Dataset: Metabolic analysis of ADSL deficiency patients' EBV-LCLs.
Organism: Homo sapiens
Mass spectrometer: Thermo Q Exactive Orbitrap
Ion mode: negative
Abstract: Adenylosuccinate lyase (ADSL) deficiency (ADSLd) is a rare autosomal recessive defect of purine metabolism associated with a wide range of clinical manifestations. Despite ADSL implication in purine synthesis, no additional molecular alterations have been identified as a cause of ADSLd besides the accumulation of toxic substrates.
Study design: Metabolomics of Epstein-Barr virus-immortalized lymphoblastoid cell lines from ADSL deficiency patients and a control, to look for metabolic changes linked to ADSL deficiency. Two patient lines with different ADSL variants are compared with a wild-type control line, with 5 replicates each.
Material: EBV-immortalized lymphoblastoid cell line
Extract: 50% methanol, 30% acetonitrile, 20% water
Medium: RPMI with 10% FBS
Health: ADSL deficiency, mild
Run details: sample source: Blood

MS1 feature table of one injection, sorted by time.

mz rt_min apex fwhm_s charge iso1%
377.086 11.37 5.4e4 10 - -
158.046 11.37 4.5e4 25 - -
105.936 11.39 5.2e5 29 - -
155.947 11.39 7.9e4 41 - -
103.015 11.39 6.6e4 54 - -
139.976 11.39 6.2e4 74 - -
159.103 11.39 5.1e4 33 - -
277.145 11.39 5.0e4 25 - -
271.119 11.39 4.9e4 23 - -
111.045 11.41 9.6e4 82 - -
185.118 11.41 8.1e4 78 - -
219.209 11.41 5.2e4 24 - -
219.051 11.41 4.9e4 11 - -
171.006 11.43 2.3e5 13 - -
173.957 11.45 5.3e5 43 - -
142.917 11.45 1.5e5 25 - -
140.919 11.45 1.5e5 25 - -
229.083 11.45 1.1e5 13 - -
132.868 11.45 1.0e5 41 - -
208.935 11.45 8.0e4 19 - -
196.903 11.45 7.1e4 18 - -
264.161 11.45 6.2e4 19 - -
274.105 11.47 3.1e5 9 - -
80.917 11.47 2.8e5 18 - -
234.922 11.47 6.7e4 20 - -
268.925 11.47 5.4e4 15 - -
73.030 11.49 5.0e5 94 - -
129.019 11.49 4.7e5 5 1 10
334.897 11.49 1.7e5 16 - -
146.966 11.49 1.3e5 14 - -
222.765 11.49 1.2e5 11 - -
219.184 11.49 9.4e4 72 - -
92.026 11.49 8.5e4 43 - -
400.868 11.49 8.3e4 13 - -
350.041 11.49 6.9e4 24 - -
394.852 11.49 5.8e4 13 - -
134.973 11.49 5.5e4 20 - -
188.939 11.52 2.0e5 22 - -
313.931 11.52 1.0e5 20 - -
328.880 11.52 9.7e4 16 - -
180.813 11.52 9.5e4 19 - -
227.093 11.52 8.2e4 54 - -
253.050 11.52 7.4e4 10 - -
310.902 11.52 7.0e4 14 - -
94.971 11.52 6.5e4 28 - -
220.767 11.52 5.0e4 15 - -
219.143 11.52 5.0e4 11 - -
272.922 11.52 4.9e4 18 - -
487.101 11.54 2.2e5 10 - -
176.817 11.54 1.3e5 19 - -
206.950 11.54 1.1e5 39 - -
224.763 11.54 8.9e4 19 - -
134.865 11.54 6.8e4 18 - -
262.145 11.54 6.5e4 42 - -
84.991 11.54 6.5e4 73 - -
366.993 11.54 4.5e4 8 - -
310.994 11.54 4.4e4 14 - -
126.905 11.56 1.5e5 47 - -
117.929 11.56 1.0e5 38 - -
345.011 11.56 8.5e4 10 - -
174.962 11.56 8.1e4 23 - -
169.123 11.56 5.3e4 48 - -
239.093 11.56 4.8e4 44 - -
250.037 11.56 4.5e4 48 - -
193.035 11.58 3.5e5 20 - -
558.065 11.58 3.2e5 10 1 18
103.004 11.58 2.2e5 15 - -
166.957 11.58 1.6e5 49 - -
259.023 11.58 1.6e5 9 - -
269.103 11.58 6.6e4 49 - -
258.038 11.58 5.7e4 8 - -
281.003 11.58 4.6e4 67 - -
193.072 11.60 1.5e5 71 - -
179.079 11.60 6.8e4 5 - -
211.061 11.60 4.6e4 29 - -
241.031 11.62 2.2e5 13 - -
429.059 11.62 2.1e5 9 - -
179.034 11.62 1.2e5 10 - -
118.918 11.62 9.5e4 15 - -
203.067 11.62 7.7e4 19 - -
116.960 11.62 7.7e4 57 - -
179.070 11.62 6.8e4 18 - -
171.041 11.62 6.4e4 10 - -
257.034 11.62 6.4e4 13 - -
284.099 11.62 6.1e4 10 - -
97.030 11.62 6.0e4 52 - -
102.028 11.62 5.3e4 39 - -
160.949 11.62 5.1e4 47 - -
73.030 11.64 4.5e5 24 - -
168.991 11.64 3.7e5 11 - -
99.009 11.64 2.0e5 30 - -
235.014 11.64 1.4e5 10 - -
141.019 11.64 1.3e5 20 - -
239.077 11.64 1.2e5 14 - -
269.088 11.64 9.4e4 8 - -
221.067 11.64 7.3e4 51 - -
149.046 11.64 7.0e4 30 - -
325.126 11.64 6.5e4 14 - -
313.045 11.64 6.4e4 8 - -
125.061 11.64 5.8e4 49 - -
260.980 11.66 5.3e5 15 - -
201.038 11.66 4.3e5 11 - -
263.039 11.66 2.6e5 11 - -
221.012 11.66 1.9e5 13 - -
177.040 11.66 1.3e5 47 - -
159.030 11.66 1.2e5 23 - -
219.049 11.66 9.9e4 13 - -
346.995 11.66 7.3e4 15 - -
285.021 11.66 6.8e4 11 - -
712.040 11.66 6.2e4 11 - -
206.067 11.66 6.1e4 19 - -
317.001 11.66 5.8e4 13 - -
207.087 11.66 5.7e4 56 - -
123.009 11.66 5.5e4 54 - -
255.088 11.66 5.2e4 47 - -
257.103 11.66 5.0e4 47 - -
271.119 11.66 4.5e4 11 - -
349.162 11.69 3.4e5 14 1 17
222.062 11.69 2.2e5 11 - -
239.023 11.69 1.9e5 13 - -
125.024 11.69 1.8e5 15 - -
392.566 11.69 1.7e5 8 - -
199.007 11.69 1.5e5 29 - -
245.028 11.69 1.2e5 11 - -
94.993 11.69 1.2e5 20 - -
207.051 11.69 7.7e4 43 - -
223.046 11.69 7.7e4 11 - -
307.003 11.69 7.4e4 11 - -
172.062 11.69 5.8e4 40 - -
209.067 11.69 5.5e4 43 - -
209.082 11.69 4.8e4 42 - -
174.077 11.69 4.7e4 15 - -
258.982 11.71 4.8e5 16 - -
417.189 11.71 3.8e5 13 - -
225.062 11.71 3.1e5 11 - -
650.040 11.71 2.9e5 11 1 23
136.991 11.71 1.9e5 10 - -
188.093 11.71 1.8e5 19 - -
672.021 11.71 1.2e5 15 - -
278.981 11.71 1.1e5 15 - -
124.007 11.71 8.5e4 35 - -
644.024 11.71 7.2e4 10 - -
251.148 11.71 5.8e4 29 - -
144.030 11.71 5.7e4 27 - -
297.135 11.71 5.3e4 42 - -
251.077 11.71 4.7e4 8 - -
226.109 11.71 4.5e4 15 - -
210.029 11.73 5.5e5 9 - -
125.900 11.73 2.7e5 14 - -
232.010 11.73 1.1e5 11 - -
140.986 11.73 7.7e4 25 - -
628.559 11.73 7.5e4 6 - -
185.046 11.73 7.4e4 48 - -
494.048 11.73 5.5e4 6 - -
173.118 11.73 4.6e4 6 - -
220.083 11.75 7.0e4 22 - -
756.003 11.75 5.9e4 8 - -
139.040 11.75 5.6e4 53 - -
219.088 11.75 4.9e4 25 - -
411.090 11.77 6.5e4 9 - -
128.072 11.77 5.9e4 18 - -
214.071 11.77 5.3e4 53 - -
134.047 11.79 4.5e5 65 - -
206.047 11.79 6.4e4 19 - -
153.056 11.79 5.8e4 22 - -
231.087 11.79 5.7e4 52 - -
162.960 11.81 5.9e5 41 - -
228.932 11.81 4.9e5 16 - -
262.908 11.81 1.5e5 14 - -
202.072 11.81 9.7e4 24 - -
273.038 11.81 7.9e4 9 - -
310.903 11.81 7.7e4 14 - -
269.140 11.81 4.9e4 54 - -
613.141 11.83 4.2e5 9 1 22
125.900 11.83 2.1e5 14 - -
122.968 11.83 1.5e5 48 - -
176.817 11.83 1.4e5 14 - -
134.961 11.83 1.2e5 58 - -
328.880 11.83 9.5e4 14 - -
219.167 11.83 8.7e4 51 - -
268.925 11.83 7.9e4 13 - -
74.994 11.83 7.0e4 54 - -
204.913 11.83 5.3e4 13 - -
137.001 11.83 5.1e4 22 - -
283.119 11.83 4.8e4 43 - -
76.970 11.85 4.0e5 11 - -
156.943 11.85 3.3e5 48 - -
235.954 11.85 2.4e5 16 - -
140.919 11.85 1.5e5 18 - -
313.931 11.85 1.2e5 15 - -
233.924 11.85 1.2e5 15 - -
94.978 11.85 8.3e4 19 - -
90.028 11.85 5.3e4 23 - -
94.971 11.85 4.9e4 18 - -
186.077 11.85 4.9e4 13 - -
174.955 11.88 3.6e5 19 - -
184.968 11.88 2.9e5 49 - -
164.035 11.88 2.2e5 56 - -
178.815 11.88 1.8e5 16 - -
222.915 11.88 1.6e5 18 - -
